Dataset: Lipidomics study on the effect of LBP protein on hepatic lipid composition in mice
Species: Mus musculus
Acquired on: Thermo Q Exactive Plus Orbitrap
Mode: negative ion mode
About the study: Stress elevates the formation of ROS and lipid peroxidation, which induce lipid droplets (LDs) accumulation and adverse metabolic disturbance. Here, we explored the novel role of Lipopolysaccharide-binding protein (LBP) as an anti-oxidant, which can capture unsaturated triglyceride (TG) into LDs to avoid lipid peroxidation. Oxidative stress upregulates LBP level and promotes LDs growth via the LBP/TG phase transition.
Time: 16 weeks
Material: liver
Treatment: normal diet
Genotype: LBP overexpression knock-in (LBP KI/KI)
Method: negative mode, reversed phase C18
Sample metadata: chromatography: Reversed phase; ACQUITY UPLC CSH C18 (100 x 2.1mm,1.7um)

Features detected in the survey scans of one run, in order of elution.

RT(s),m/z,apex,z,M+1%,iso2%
1159,626.0880,3.8e4,-,-,-
1161,644.9560,6.5e4,-,-,-
1161,545.1839,4.7e4,-,-,-
1161,318.9349,4.1e4,-,-,-
1161,404.9194,4.0e4,-,-,-
1162,207.8349,2.7e5,-,-,-
1162,264.0283,2.4e5,-,-,-
1162,516.1860,4.3e4,-,-,-
1164,354.9115,8.6e4,-,-,-
1164,352.8512,8.0e4,-,-,-
1164,513.1655,5.9e4,-,-,-
1164,205.9864,5.8e4,-,-,-
1164,313.1999,5.1e4,-,-,-
1164,256.8610,4.5e4,-,-,-
1164,418.0688,4.1e4,-,-,-
1164,227.1633,3.9e4,-,-,-
1164,240.9505,3.9e4,-,-,-
1165,311.8253,9.0e4,-,-,-
1165,439.7814,4.2e4,-,-,-
1165,256.2343,3.9e4,-,-,-
1165,501.3672,3.7e4,-,-,-
1166,299.2206,5.0e4,-,-,-
1166,266.0193,4.0e4,-,-,-
1168,341.9198,9.1e4,-,-,-
1168,389.8411,5.7e4,-,-,-
1168,283.2259,4.6e4,-,-,-
1169,221.8868,1.9e5,-,-,-
1169,385.9504,5.8e4,-,-,-
1169,342.0051,4.7e4,-,-,-
1169,256.9378,4.4e4,-,-,-
1172,241.9445,1.8e5,-,-,-
1172,499.3258,4.6e4,-,-,-
1172,203.0907,4.1e4,-,-,-
1172,303.1427,4.0e4,-,-,-
1172,431.2260,4.0e4,-,-,-
1172,580.1507,3.8e4,-,-,-
1173,332.0155,6.2e4,-,-,-
1173,394.8882,4.8e4,-,-,-
1173,485.3091,3.9e4,-,-,-
1176,317.0796,9.3e4,-,-,-
